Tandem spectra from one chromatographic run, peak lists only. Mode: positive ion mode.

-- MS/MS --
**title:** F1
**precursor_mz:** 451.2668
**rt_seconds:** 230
Peak m/z  intensity [%]
451.262  100.00
449.253  49.54
432.260  7.97
413.222  7.88
393.222  13.98
373.227  7.97
335.178  15.76
313.190  7.41
281.167  9.47
279.149  5.91
275.144  5.91
263.169  7.22
252.207  6.85
251.118  6.94
250.077  6.19
222.167  7.79
149.127  5.72
121.070  5.54

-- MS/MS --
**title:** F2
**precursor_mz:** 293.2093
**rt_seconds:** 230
Peak m/z  intensity [%]
291.155  36.18
277.211  33.01
275.200  100.00
261.231  31.20
257.183  32.57
212.178  31.20
211.165  81.41
211.075  39.35
209.121  39.79
195.062  35.74
189.124  39.35
184.073  33.48
179.074  31.66
153.088  26.23
131.046  36.18
127.068  27.14
99.075  25.79
93.068  34.37

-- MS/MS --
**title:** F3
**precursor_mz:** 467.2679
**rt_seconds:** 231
Peak m/z  intensity [%]
467.268  100.00
465.242  30.66
448.256  10.35
351.171  10.10
274.098  9.35
265.142  13.96
251.126  15.33
237.078  9.48
225.169  10.97
193.118  8.98
193.080  8.98
188.103  9.60
181.089  10.22
167.074  9.97
159.115  11.72
157.129  10.47
149.065  9.48
139.049  14.21

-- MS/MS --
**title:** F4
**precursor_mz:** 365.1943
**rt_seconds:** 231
Peak m/z  intensity [%]
365.189  100.00
363.212  76.03
345.231  17.18
307.153  15.91
293.230  18.69
291.153  29.81
271.132  17.42
263.131  14.39
225.160  15.15
225.108  20.20
209.116  21.22
177.129  16.16
168.067  23.74
167.072  28.27
119.091  22.47
106.054  22.47
99.043  16.16
85.066  22.73

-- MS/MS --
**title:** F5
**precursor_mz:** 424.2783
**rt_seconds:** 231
Peak m/z  intensity [%]
424.278  100.00
396.245  10.66
378.271  10.66
373.242  13.32
364.211  10.50
354.212  14.42
311.194  12.07
295.180  13.01
287.196  10.97
273.044  16.77
245.122  11.76
225.109  11.13
217.139  12.07
211.129  11.44
197.119  11.76
156.080  10.35
110.070  12.38
99.045  22.73

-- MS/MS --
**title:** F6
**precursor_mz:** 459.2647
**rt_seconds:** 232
Peak m/z  intensity [%]
459.270  67.82
441.252  55.37
416.267  100.00
399.232  35.21
369.128  35.62
343.238  31.76
341.242  30.91
294.051  36.47
261.134  31.32
255.123  31.76
187.104  32.62
179.043  30.91
176.112  49.78
154.119  29.17
147.079  31.32
137.096  33.06
127.105  30.05
118.089  31.32

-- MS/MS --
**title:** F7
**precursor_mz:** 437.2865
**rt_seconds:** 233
Peak m/z  intensity [%]
437.287  100.00
435.273  11.94
435.238  19.06
435.161  3.17
423.215  2.82
421.228  2.98
419.277  2.47
419.209  3.09
395.055  2.63
382.216  2.75
321.169  2.55
233.083  2.86
216.065  3.32
185.082  3.02
181.050  6.07
159.115  3.17
156.099  3.09
143.109  2.86

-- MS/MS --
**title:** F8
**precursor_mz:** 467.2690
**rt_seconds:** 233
Peak m/z  intensity [%]
467.272  100.00
465.276  25.12
465.247  53.66
450.173  6.46
431.248  6.28
388.085  6.19
378.204  6.19
349.179  10.16
251.161  14.59
251.131  14.69
249.129  6.19
207.065  6.19
185.120  6.28
165.087  7.20
157.125  11.36
151.076  9.69
140.054  7.94
139.046  10.99

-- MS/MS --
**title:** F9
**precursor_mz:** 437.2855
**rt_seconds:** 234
Peak m/z  intensity [%]
437.287  100.00
435.267  31.23
435.234  29.17
435.188  4.63
420.290  4.37
419.239  3.69
418.253  5.63
417.246  4.79
294.213  3.69
275.145  3.95
268.128  3.74
268.105  4.06
233.074  7.16
232.095  4.42
193.164  3.74
183.147  5.58
183.097  7.48
133.079  4.90

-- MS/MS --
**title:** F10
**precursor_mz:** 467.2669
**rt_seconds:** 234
Peak m/z  intensity [%]
467.271  100.00
465.244  88.28
450.262  14.98
409.223  19.03
377.214  12.17
297.189  12.01
291.157  11.86
265.145  22.78
253.148  13.73
251.126  53.17
241.071  17.63
193.117  17.16
182.081  13.73
178.058  12.32
139.046  13.88
133.088  15.76
128.079  13.11
109.065  18.73

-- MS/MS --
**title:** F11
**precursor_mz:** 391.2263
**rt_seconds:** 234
Peak m/z  intensity [%]
389.223  30.58
389.155  28.35
374.226  42.99
374.171  21.97
373.221  100.00
355.198  24.52
291.216  21.33
251.160  29.30
250.136  24.52
245.138  73.55
241.144  31.51
227.069  21.02
217.145  48.73
200.040  24.84
157.084  54.78
151.078  31.20
123.080  37.89
99.043  29.62

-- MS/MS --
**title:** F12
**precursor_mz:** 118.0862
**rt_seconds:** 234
Peak m/z  intensity [%]
118.113  4.31
118.086  100.00

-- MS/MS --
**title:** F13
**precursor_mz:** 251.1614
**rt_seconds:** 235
Peak m/z  intensity [%]
251.160  100.00
247.113  1.67
234.140  1.67
233.197  1.21
215.180  1.86
203.066  2.20
199.026  1.86
179.178  1.30
169.117  1.58
163.114  1.61
149.057  1.92
124.034  0.71
94.034  1.27

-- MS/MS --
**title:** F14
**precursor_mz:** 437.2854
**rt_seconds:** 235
Peak m/z  intensity [%]
437.288  100.00
435.269  35.01
435.232  19.64
420.237  4.34
417.266  4.84
323.240  4.56
287.162  4.77
271.011  4.84
259.155  4.27
245.141  4.41
208.138  4.63
207.132  6.90
207.092  4.13
201.109  4.77
193.125  4.63
193.087  5.41
181.126  5.48
151.078  4.70

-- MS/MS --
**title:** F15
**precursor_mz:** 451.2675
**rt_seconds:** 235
Peak m/z  intensity [%]
451.265  100.00
449.255  77.10
433.267  8.23
431.234  11.75
417.222  11.52
393.229  12.46
335.178  8.11
333.161  7.76
309.166  11.75
276.150  10.46
251.167  19.27
249.150  15.62
237.106  12.93
225.115  11.40
209.155  7.99
203.122  10.69
163.077  7.64
149.056  8.34

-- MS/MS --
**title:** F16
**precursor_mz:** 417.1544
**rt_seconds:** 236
Peak m/z  intensity [%]
417.156  92.50
415.174  42.50
398.259  61.90
397.215  55.00
383.195  52.50
371.145  47.50
351.137  50.00
337.140  57.50
293.201  43.12
233.084  56.88
210.086  47.50
191.070  81.25
186.075  43.75
181.048  100.00
171.104  46.88
167.063  45.62
148.084  47.50
118.044  41.25

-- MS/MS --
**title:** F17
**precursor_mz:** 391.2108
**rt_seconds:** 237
Peak m/z  intensity [%]
389.194  100.00
375.248  35.14
373.249  48.13
373.208  77.86
371.211  74.07
359.238  57.30
358.220  36.78
354.279  36.78
333.207  39.48
293.208  38.93
290.060  34.07
229.144  33.53
225.132  35.68
213.118  41.09
177.088  34.59
137.060  42.18
99.048  43.79
95.049  34.59

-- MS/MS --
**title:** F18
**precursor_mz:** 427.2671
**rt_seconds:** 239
Peak m/z  intensity [%]
427.264  100.00
425.259  6.38
425.223  6.78
424.253  5.75
395.286  5.67
309.105  5.35
269.091  5.27
261.087  5.59
213.134  7.66
195.110  6.30
182.091  6.87
181.119  7.58
177.118  6.38
169.083  5.43
163.073  5.91
161.058  6.78
147.084  5.67
117.093  5.43

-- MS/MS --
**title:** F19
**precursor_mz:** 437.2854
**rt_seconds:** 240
Peak m/z  intensity [%]
437.287  100.00
435.273  32.93
435.227  10.28
419.276  7.75
418.275  3.39
381.236  3.77
381.203  4.09
377.227  4.20
357.245  3.88
348.228  3.45
321.165  6.08
294.117  3.50
283.112  5.33
251.123  6.62
225.138  3.71
181.085  5.65
151.076  3.61
139.051  4.90

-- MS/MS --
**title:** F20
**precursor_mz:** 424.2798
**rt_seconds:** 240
Peak m/z  intensity [%]
424.281  100.00
422.259  15.39
368.218  12.02
263.130  13.93
259.158  11.00
239.131  17.44
228.153  12.32
224.099  10.71
205.130  15.39
199.130  11.29
193.052  11.44
183.066  11.00
153.129  11.00
127.076  11.15
125.067  12.90
121.060  12.90
109.063  16.56
83.049  12.61

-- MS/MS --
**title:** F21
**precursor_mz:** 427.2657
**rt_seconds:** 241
Peak m/z  intensity [%]
425.277  78.68
425.244  69.12
425.216  72.79
392.249  55.15
377.265  49.26
331.282  65.44
307.179  47.79
289.213  44.12
287.107  52.21
271.156  47.79
265.086  70.59
243.157  44.12
239.160  52.94
209.114  46.32
192.082  54.41
168.073  47.06
157.086  100.00
99.046  73.53

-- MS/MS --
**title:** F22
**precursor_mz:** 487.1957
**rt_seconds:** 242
Peak m/z  intensity [%]
485.237  3.97
471.246  2.15
327.151  7.65
326.145  19.32
325.144  100.00
283.101  3.40
261.108  11.93
252.129  2.21
251.128  2.41
191.069  3.43
178.060  4.28
177.092  2.21
177.056  4.31
169.051  2.44
153.060  2.15
133.064  3.06
133.031  2.35
102.057  2.32

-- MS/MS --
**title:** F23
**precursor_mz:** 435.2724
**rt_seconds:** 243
Peak m/z  intensity [%]
435.269  100.00
433.252  29.08
433.210  9.61
418.254  5.32
401.221  5.88
337.193  4.81
263.107  4.35
262.121  4.81
245.137  6.16
236.134  4.75
227.131  4.47
209.091  7.81
209.082  5.49
191.071  4.75
169.075  4.41
163.110  5.60
151.119  4.30
134.086  4.35

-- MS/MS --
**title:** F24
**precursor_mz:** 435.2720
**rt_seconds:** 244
Peak m/z  intensity [%]
435.270  100.00
433.256  16.76
419.281  3.80
417.253  3.93
417.220  3.89
401.206  3.57
349.234  3.49
329.171  3.44
319.149  3.71
291.184  3.35
245.143  6.39
227.125  4.02
209.080  3.40
193.091  3.57
187.097  4.16
184.077  3.71
175.138  3.17
95.054  3.35

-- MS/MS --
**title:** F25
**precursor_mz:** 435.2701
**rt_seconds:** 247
Peak m/z  intensity [%]
435.269  100.00
433.249  12.48
433.213  6.86
417.256  5.40
417.214  3.99
401.222  2.70
319.153  5.92
260.167  2.62
259.152  4.20
245.039  2.62
221.160  2.87
209.079  2.96
192.080  3.56
185.113  3.00
163.066  3.43
163.036  2.96
151.082  2.83
135.116  2.75

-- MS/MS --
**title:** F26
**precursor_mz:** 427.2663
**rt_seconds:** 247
Peak m/z  intensity [%]
425.306  73.09
291.214  53.30
291.169  36.05
277.115  33.52
261.103  33.52
234.172  34.01
197.082  42.65
175.131  71.05
169.097  39.10
166.125  35.03
163.082  35.52
135.081  32.50
134.030  34.54
127.070  36.54
118.094  48.24
117.090  100.00
109.064  42.65
83.048  36.54

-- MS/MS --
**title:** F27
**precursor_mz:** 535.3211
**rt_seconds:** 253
Peak m/z  intensity [%]
535.326  100.00
533.304  47.83
501.317  8.94
475.270  12.96
459.219  9.72
444.157  10.39
419.240  9.16
363.122  9.72
353.230  9.83
351.224  9.05
290.140  9.83
183.064  8.94
177.114  14.07
164.075  9.05
161.060  8.61
133.083  25.71
113.095  11.96
109.068  9.50

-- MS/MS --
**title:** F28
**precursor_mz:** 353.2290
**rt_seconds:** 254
Peak m/z  intensity [%]
353.227  100.00
351.209  35.89
351.135  16.41
340.230  7.67
335.224  9.20
331.216  8.59
325.154  7.67
237.115  8.44
230.146  13.04
206.151  8.89
193.153  7.98
176.126  9.51
171.099  8.89
155.105  9.81
137.059  11.96
133.061  9.36
99.077  13.95
99.044  10.13

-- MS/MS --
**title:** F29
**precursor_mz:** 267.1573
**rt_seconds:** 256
Peak m/z  intensity [%]
267.156  100.00
265.141  8.45
264.823  2.53
251.165  5.74
249.143  14.70
239.121  9.46
221.147  7.77
218.093  6.25
209.132  6.42
209.083  10.98
197.112  9.46
193.120  11.99
184.091  5.58
181.064  4.73
139.074  9.46
123.119  11.99

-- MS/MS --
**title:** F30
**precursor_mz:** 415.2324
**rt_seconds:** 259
Peak m/z  intensity [%]
415.238  100.00
397.267  33.89
397.208  23.83
396.269  20.13
370.263  21.47
354.275  25.17
325.198  27.51
321.172  22.49
261.111  24.16
245.137  27.51
224.164  20.13
211.129  21.47
195.133  25.17
193.121  30.54
191.066  32.89
172.095  20.13
167.067  40.94
109.103  34.23

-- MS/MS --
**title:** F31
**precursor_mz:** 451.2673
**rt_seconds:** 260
Peak m/z  intensity [%]
451.264  100.00
449.299  18.21
449.246  60.11
433.261  17.74
393.223  12.88
353.196  22.29
351.228  17.74
309.159  25.90
307.159  14.12
265.143  15.22
233.075  24.33
227.126  18.21
221.083  12.72
173.133  13.34
171.099  12.56
156.075  13.82
138.060  13.50
137.093  14.76

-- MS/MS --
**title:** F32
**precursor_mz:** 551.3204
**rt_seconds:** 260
Peak m/z  intensity [%]
551.313  100.00
549.301  68.55
534.325  14.62
532.378  13.27
532.317  13.27
417.164  12.76
415.257  11.90
398.205  14.11
337.102  34.86
335.177  26.20
335.081  15.48
317.164  20.92
291.160  17.52
268.160  12.24
201.127  12.24
145.026  14.62
131.078  13.44
87.042  11.74

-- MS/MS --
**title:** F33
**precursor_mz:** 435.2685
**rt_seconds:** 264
Peak m/z  intensity [%]
435.269  100.00
433.370  6.07
433.255  50.59
401.270  6.16
397.238  6.16
331.126  6.42
290.208  6.68
265.103  7.11
263.155  7.46
251.178  6.51
249.152  5.98
245.143  7.81
173.069  5.81
171.055  5.73
165.090  9.19
163.113  7.98
156.075  6.42
104.102  6.85

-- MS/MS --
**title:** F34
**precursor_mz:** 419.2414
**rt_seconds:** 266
Peak m/z  intensity [%]
419.239  100.00
417.229  80.06
401.253  25.49
400.080  16.90
399.153  25.21
384.242  17.72
383.236  16.07
322.092  16.90
318.207  16.34
317.215  16.62
245.002  18.29
236.054  16.90
205.161  16.07
191.069  21.05
181.045  30.75
177.094  24.37
167.067  50.69
101.054  19.39

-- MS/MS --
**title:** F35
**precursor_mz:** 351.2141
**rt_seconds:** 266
Peak m/z  intensity [%]
351.212  100.00
349.200  37.82
333.200  11.75
293.210  7.83
257.119  7.10
249.152  8.81
246.085  7.96
215.017  7.83
205.163  14.56
203.109  9.67
199.141  8.57
191.073  9.67
184.067  7.83
160.031  7.22
157.098  7.96
135.115  8.20
120.081  9.91
93.072  8.69

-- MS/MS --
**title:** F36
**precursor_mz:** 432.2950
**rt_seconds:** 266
Peak m/z  intensity [%]
432.294  100.00
430.271  14.55
417.268  13.00
413.218  15.64
395.271  13.16
373.212  12.38
303.113  13.32
283.165  14.86
281.229  12.38
255.237  34.38
237.220  14.86
227.143  13.00
211.133  11.30
201.150  13.32
189.113  11.46
159.115  11.30
118.048  41.65
93.073  16.41

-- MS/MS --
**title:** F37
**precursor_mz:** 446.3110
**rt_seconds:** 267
Peak m/z  intensity [%]
427.323  11.94
409.251  16.96
377.153  13.15
346.166  12.98
301.198  13.49
281.182  14.88
270.168  11.24
233.116  13.49
231.145  12.29
192.105  10.55
187.140  11.59
157.102  24.39
157.074  21.11
156.075  100.00
132.106  10.90
127.113  15.22
123.081  12.11
118.089  12.98

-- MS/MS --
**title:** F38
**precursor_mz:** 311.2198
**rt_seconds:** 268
Peak m/z  intensity [%]
311.224  88.50
293.195  57.98
277.219  100.00
277.178  50.97
271.263  89.17
259.201  38.20
227.124  47.15
225.143  29.93
208.140  36.94
189.110  26.11
183.096  36.29
173.115  33.12
171.094  52.85
165.129  36.94
137.061  29.93
99.042  36.94
97.096  33.12
85.068  38.85

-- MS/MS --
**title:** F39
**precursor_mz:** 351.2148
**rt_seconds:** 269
Peak m/z  intensity [%]
351.210  100.00
349.192  15.45
349.164  6.34
275.215  5.55
275.126  9.78
272.212  8.06
253.158  7.00
239.163  5.94
223.118  6.74
211.138  6.87
207.138  9.11
187.144  7.66
185.129  5.68
177.128  9.64
158.099  9.64
143.107  8.98
128.081  7.00
91.053  9.64

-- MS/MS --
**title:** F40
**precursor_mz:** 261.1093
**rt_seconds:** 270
Peak m/z  intensity [%]
261.107  100.00
259.177  2.34
225.174  10.69
225.146  11.85
215.114  13.18
206.159  10.69
186.117  10.35
118.056  6.84
117.056  7.68
110.067  8.85

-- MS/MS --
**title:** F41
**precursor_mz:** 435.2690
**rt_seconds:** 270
Peak m/z  intensity [%]
435.271  100.00
433.257  57.37
417.251  8.87
375.213  7.26
362.119  8.18
343.202  7.14
337.214  8.53
266.184  11.29
251.160  7.37
239.138  7.60
223.132  8.98
194.087  7.60
189.125  7.26
185.110  7.72
183.066  8.06
177.104  10.25
167.069  8.76
152.072  8.18

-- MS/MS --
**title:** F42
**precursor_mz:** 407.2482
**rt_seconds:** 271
Peak m/z  intensity [%]
407.253  100.00
405.277  5.63
405.219  5.95
389.252  12.07
356.215  5.47
349.213  5.30
257.123  6.28
245.122  8.73
243.115  5.71
235.134  8.07
217.144  6.28
211.091  9.70
189.108  5.71
189.086  5.22
165.052  6.20
139.048  6.85
127.114  5.30
117.072  5.47

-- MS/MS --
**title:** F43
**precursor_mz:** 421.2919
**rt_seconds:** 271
Peak m/z  intensity [%]
421.290  100.00
419.279  32.18
419.242  22.19
405.284  7.04
403.280  23.66
327.057  7.89
324.106  7.78
319.155  9.78
309.102  6.52
277.153  6.62
263.136  7.57
253.133  7.36
179.066  7.04
173.058  6.31
165.051  7.57
125.096  7.26
123.123  7.68
97.064  6.52

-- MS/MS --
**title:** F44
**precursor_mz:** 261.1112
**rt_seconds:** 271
Peak m/z  intensity [%]
243.237  98.14
243.140  55.54
215.126  92.59
205.124  96.27
185.136  96.27
167.108  100.00
117.058  68.50

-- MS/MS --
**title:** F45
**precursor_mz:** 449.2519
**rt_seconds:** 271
Peak m/z  intensity [%]
447.301  46.75
447.264  68.64
447.186  43.18
433.251  44.38
431.256  65.06
429.241  85.78
351.221  65.06
289.172  41.43
259.156  68.05
248.137  49.09
245.135  100.00
235.168  62.73
227.128  43.18
191.110  41.43
165.092  39.64
151.106  42.60
118.095  43.76
102.062  40.23

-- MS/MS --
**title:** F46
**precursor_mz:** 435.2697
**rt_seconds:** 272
Peak m/z  intensity [%]
435.267  100.00
433.265  11.16
433.215  6.55
419.293  3.14
417.275  2.96
331.106  3.23
277.189  3.18
263.122  3.05
249.148  3.63
192.079  3.41
175.114  3.95
171.123  4.21
161.138  3.36
151.113  4.35
133.087  3.59
111.119  2.91
99.044  4.75
87.003  3.23

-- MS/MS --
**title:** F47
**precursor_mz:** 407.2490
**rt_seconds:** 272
Peak m/z  intensity [%]
407.254  100.00
405.274  22.25
405.235  16.49
375.213  7.54
333.240  9.84
333.199  9.84
307.172  8.44
289.174  8.31
287.055  8.95
237.146  14.45
215.140  8.44
203.149  8.95
195.143  9.21
191.140  12.79
156.109  7.93
125.059  7.93
121.061  8.44
100.045  7.80

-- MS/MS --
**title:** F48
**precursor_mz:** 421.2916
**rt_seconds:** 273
Peak m/z  intensity [%]
421.290  100.00
419.280  10.99
419.246  12.60
419.203  9.71
419.143  4.49
403.274  5.63
379.216  4.02
345.251  5.89
278.125  4.22
235.215  4.02
229.136  4.29
214.123  4.02
183.101  3.82
175.106  4.55
161.089  6.83
153.122  5.49
143.105  4.35
114.087  3.88

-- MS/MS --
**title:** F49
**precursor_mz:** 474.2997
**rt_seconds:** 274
Peak m/z  intensity [%]
455.262  100.00
436.248  62.07
419.279  97.80
361.753  45.25
299.144  54.02
286.194  46.00
279.199  51.82
264.206  59.12
263.119  73.71
247.133  46.00
227.150  48.18
227.124  52.58
217.129  49.65
202.162  51.82
183.033  66.42
167.105  73.71
163.115  59.87
121.103  63.52

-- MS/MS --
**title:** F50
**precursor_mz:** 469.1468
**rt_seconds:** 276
Peak m/z  intensity [%]
469.150  100.00
467.311  9.91
467.267  22.11
451.293  9.80
450.264  7.40
449.211  7.82
381.102  8.65
300.124  7.20
284.133  7.40
273.237  7.40
265.138  6.67
253.034  7.30
251.118  8.03
233.077  12.20
221.135  8.34
195.096  6.77
184.078  9.28
167.075  6.77

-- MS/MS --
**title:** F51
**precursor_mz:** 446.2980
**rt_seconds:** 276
Peak m/z  intensity [%]
446.303  100.00
409.256  13.49
401.303  12.61
400.294  18.92
393.078  9.09
264.165  18.77
253.100  8.50
251.095  9.53
241.146  14.66
239.161  10.12
232.137  8.50
189.124  10.85
189.085  9.83
177.125  8.80
149.056  10.12
137.055  17.44
132.099  9.53
126.101  11.88

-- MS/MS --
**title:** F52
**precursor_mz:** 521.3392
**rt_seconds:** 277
Peak m/z  intensity [%]
521.342  100.00
519.330  85.25
519.293  37.16
519.241  13.17
518.325  11.46
518.232  13.96
503.333  10.54
483.335  11.07
359.215  10.67
348.210  11.20
288.214  11.72
269.193  9.88
257.233  9.22
255.203  10.02
254.142  10.54
228.127  9.88
211.092  10.14
121.099  9.88

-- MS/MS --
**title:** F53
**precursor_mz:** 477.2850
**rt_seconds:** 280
Peak m/z  intensity [%]
477.289  98.44
475.300  45.26
475.262  100.00
460.276  29.93
460.235  32.28
442.287  39.38
419.281  27.17
275.202  27.56
236.173  27.56
217.157  30.32
203.143  30.32
183.091  25.98
151.114  45.26
135.123  27.17
127.078  49.61
126.098  26.78
125.096  29.93
109.029  30.71

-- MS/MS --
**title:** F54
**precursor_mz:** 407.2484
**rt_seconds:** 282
Peak m/z  intensity [%]
407.251  100.00
405.212  13.44
389.254  9.67
379.190  12.56
362.242  10.93
293.131  9.05
257.193  8.54
225.040  10.80
221.189  8.17
205.121  7.67
197.135  8.17
181.119  14.32
139.043  13.32
123.117  9.30
119.087  11.05
107.087  7.79
106.061  7.29
95.082  8.04

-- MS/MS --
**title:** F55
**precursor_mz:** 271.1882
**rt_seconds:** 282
Peak m/z  intensity [%]
255.164  60.91
254.204  86.20
253.177  60.91
251.235  59.74
251.158  74.71
245.197  68.94
240.228  93.06
237.218  65.51
229.220  100.00
226.123  59.74
191.107  63.21
175.039  68.94
171.102  82.73
155.142  56.31
139.112  87.37
137.127  66.64
135.080  63.21
127.114  75.84

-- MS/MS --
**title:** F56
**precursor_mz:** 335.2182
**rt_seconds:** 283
Peak m/z  intensity [%]
335.218  100.00
333.268  4.42
333.204  4.75
318.209  2.31
317.204  2.11
293.184  2.07
279.230  2.19
275.241  2.43
269.169  3.04
239.055  1.99
236.120  1.95
183.108  4.14
167.077  2.80
159.073  1.91
156.063  3.24
137.094  2.11
111.119  1.91
84.092  3.61

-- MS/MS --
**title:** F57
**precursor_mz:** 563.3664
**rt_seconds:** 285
Peak m/z  intensity [%]
563.370  100.00
561.328  20.68
561.257  8.20
546.302  6.33
505.309  8.20
419.280  5.30
377.225  5.30
371.148  16.09
363.214  6.87
351.203  5.06
245.147  4.94
227.130  6.27
189.128  4.64
177.045  4.88
133.102  5.18
133.088  5.48
129.056  5.18
125.099  5.36

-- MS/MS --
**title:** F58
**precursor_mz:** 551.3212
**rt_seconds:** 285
Peak m/z  intensity [%]
551.315  100.00
549.366  30.35
549.323  24.02
549.293  42.58
393.222  24.23
377.194  18.77
347.213  17.47
311.186  17.47
307.182  22.06
307.151  19.43
297.169  17.69
265.142  18.55
251.125  44.97
233.118  21.84
187.064  18.77
163.072  18.13
135.039  17.69
101.056  18.13

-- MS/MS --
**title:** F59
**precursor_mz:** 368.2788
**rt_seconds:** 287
Peak m/z  intensity [%]
368.283  91.75
366.226  45.87
352.261  29.35
350.269  100.00
349.205  35.79
333.149  27.51
332.233  33.03
303.191  27.08
268.069  27.08
209.110  64.21
183.104  53.66
182.122  43.12
167.071  36.69
160.075  34.86
151.077  27.51
125.094  29.81
114.107  48.17
99.044  28.91

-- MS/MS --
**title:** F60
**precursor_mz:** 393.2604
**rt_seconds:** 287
Peak m/z  intensity [%]
393.261  100.00
391.249  83.33
377.269  56.19
295.203  48.16
259.026  54.95
252.128  38.29
225.139  38.89
216.139  39.52
175.149  52.48
165.094  50.64
163.068  40.76
161.132  39.52
151.071  66.06
143.104  44.44
127.110  41.37
121.098  53.11
110.101  51.87
93.070  79.05

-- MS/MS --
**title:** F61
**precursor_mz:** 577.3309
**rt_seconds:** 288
Peak m/z  intensity [%]
577.333  100.00
575.360  34.99
575.330  27.03
559.377  11.93
557.349  16.86
520.299  15.10
463.272  20.98
437.243  13.35
383.191  12.08
371.196  13.51
365.224  12.56
363.175  12.08
337.105  16.53
269.132  12.88
250.129  13.51
189.117  16.37
151.114  13.99
141.096  12.40

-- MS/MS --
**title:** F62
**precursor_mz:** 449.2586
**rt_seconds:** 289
Peak m/z  intensity [%]
449.254  100.00
447.268  16.88
447.247  19.74
446.273  9.61
431.256  12.99
388.237  14.67
351.221  9.09
305.140  13.24
279.167  9.22
274.264  11.04
274.187  8.83
175.074  10.78
173.135  12.21
165.127  8.70
163.067  10.26
160.118  9.74
159.076  9.35
121.040  11.43

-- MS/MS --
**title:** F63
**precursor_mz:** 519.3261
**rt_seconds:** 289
Peak m/z  intensity [%]
519.323  100.00
517.301  19.85
517.246  6.35
503.310  9.28
501.312  10.36
499.301  10.95
462.260  6.84
383.251  6.26
340.163  7.04
333.175  9.09
319.158  7.53
291.941  10.95
279.161  8.50
273.145  6.35
229.160  7.82
211.135  6.45
195.104  13.59
94.039  7.04

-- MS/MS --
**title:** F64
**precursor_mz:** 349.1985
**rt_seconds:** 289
Peak m/z  intensity [%]
349.194  100.00
347.201  14.45
333.201  15.15
331.196  14.22
330.248  8.62
323.154  10.25
312.286  11.89
283.183  13.76
273.189  11.66
255.099  10.49
245.188  9.79
199.149  12.12
185.127  13.99
179.105  11.42
177.091  13.53
173.010  13.28
147.114  13.28
107.087  16.78

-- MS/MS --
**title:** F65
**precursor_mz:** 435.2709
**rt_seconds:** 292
Peak m/z  intensity [%]
433.253  100.00
433.154  26.75
419.264  17.12
419.237  21.21
418.295  17.83
417.260  22.90
406.263  18.79
403.102  39.75
291.156  18.07
274.054  23.37
273.118  18.32
268.159  17.83
219.208  35.66
217.079  18.56
183.098  19.52
151.121  29.15
121.038  24.10
93.071  16.63

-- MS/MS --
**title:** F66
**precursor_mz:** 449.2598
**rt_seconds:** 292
Peak m/z  intensity [%]
449.265  100.00
447.278  28.52
447.243  20.14
431.269  19.46
429.301  20.36
401.211  14.71
389.193  15.61
321.249  15.38
291.157  15.38
289.140  20.36
277.155  16.28
276.127  16.28
203.107  14.71
193.121  24.66
171.114  17.65
166.086  17.65
161.141  19.01
139.047  26.46

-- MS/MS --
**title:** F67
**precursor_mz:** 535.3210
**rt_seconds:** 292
Peak m/z  intensity [%]
535.319  100.00
533.307  56.20
429.264  18.64
403.268  10.21
393.216  14.83
373.232  11.16
350.227  10.47
335.181  17.27
317.217  13.88
316.288  15.23
261.148  11.16
251.119  14.28
236.098  10.07
235.093  9.93
232.133  16.05
227.127  14.42
193.090  10.07
184.072  16.87

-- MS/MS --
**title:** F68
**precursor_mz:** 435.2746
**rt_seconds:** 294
Peak m/z  intensity [%]
435.277  100.00
433.311  15.33
433.254  75.00
433.138  16.33
375.119  10.67
367.252  11.17
359.078  12.50
292.152  11.66
269.180  14.66
252.134  10.50
233.077  10.67
223.178  12.34
221.078  10.67
217.080  10.67
212.116  10.33
167.110  17.16
152.065  12.16
139.049  27.34

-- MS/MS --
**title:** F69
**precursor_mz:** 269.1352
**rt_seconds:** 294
Peak m/z  intensity [%]
269.135  100.00
267.172  7.26
267.149  7.73
251.239  11.29
251.209  10.20
245.113  8.97
239.165  6.65
230.217  7.88
209.186  9.27
209.117  8.34
205.151  9.27
191.096  8.34
184.066  6.65
167.146  11.13
157.105  10.20
157.015  6.65
123.117  7.88
113.064  11.90

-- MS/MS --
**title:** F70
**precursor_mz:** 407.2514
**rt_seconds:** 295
Peak m/z  intensity [%]
407.253  100.00
405.253  8.83
405.227  5.84
405.181  4.59
399.668  5.43
390.300  4.65
390.240  4.17
389.245  18.60
372.276  3.88
250.105  3.76
216.104  3.88
213.125  4.11
201.128  3.99
177.086  3.94
172.146  4.17
171.140  6.50
153.089  3.94
121.038  13.00

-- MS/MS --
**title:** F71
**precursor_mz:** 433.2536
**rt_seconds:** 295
Peak m/z  intensity [%]
433.260  40.55
431.259  100.00
415.267  10.05
388.077  7.56
387.288  6.45
371.260  6.10
299.052  5.67
291.156  6.27
267.152  7.04
261.148  5.76
201.036  5.76
195.104  7.90
179.105  5.67
151.118  6.02
149.131  5.41
147.118  5.15
109.065  6.87
93.067  5.07

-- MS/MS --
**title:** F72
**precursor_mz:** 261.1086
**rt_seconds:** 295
Peak m/z  intensity [%]
261.107  100.00
249.133  6.52
245.159  7.11
243.170  8.15
216.133  7.11
183.118  10.22
181.015  10.08
164.068  5.04
160.986  6.52
151.114  12.45
121.085  6.37

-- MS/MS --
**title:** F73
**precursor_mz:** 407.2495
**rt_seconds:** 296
Peak m/z  intensity [%]
407.246  100.00
391.247  15.78
390.242  17.49
389.242  22.47
293.225  14.23
257.049  14.40
248.232  12.87
243.162  13.21
225.168  14.58
209.157  14.06
192.189  12.87
171.133  34.99
165.092  21.26
157.102  14.23
137.055  13.72
121.037  25.90
107.081  12.35
99.043  20.92

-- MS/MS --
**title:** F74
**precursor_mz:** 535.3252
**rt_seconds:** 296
Peak m/z  intensity [%]
535.328  100.00
533.395  24.95
533.301  72.22
532.308  18.71
517.312  17.96
457.284  15.69
333.161  20.79
307.152  15.31
301.222  14.55
296.270  13.05
273.169  13.61
264.130  15.12
221.146  15.12
191.101  13.05
184.073  15.31
175.113  13.42
127.118  16.82
97.062  13.99

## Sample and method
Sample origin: Homo sapiens
MS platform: maXis
Study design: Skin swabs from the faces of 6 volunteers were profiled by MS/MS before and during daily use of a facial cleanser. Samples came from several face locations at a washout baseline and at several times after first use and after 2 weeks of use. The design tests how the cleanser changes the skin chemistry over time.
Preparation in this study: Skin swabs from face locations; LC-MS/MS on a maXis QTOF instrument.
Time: day 1, 4 hours after first use
Treatment: Colgate facial cleanser
Material: facial skin swab
Study: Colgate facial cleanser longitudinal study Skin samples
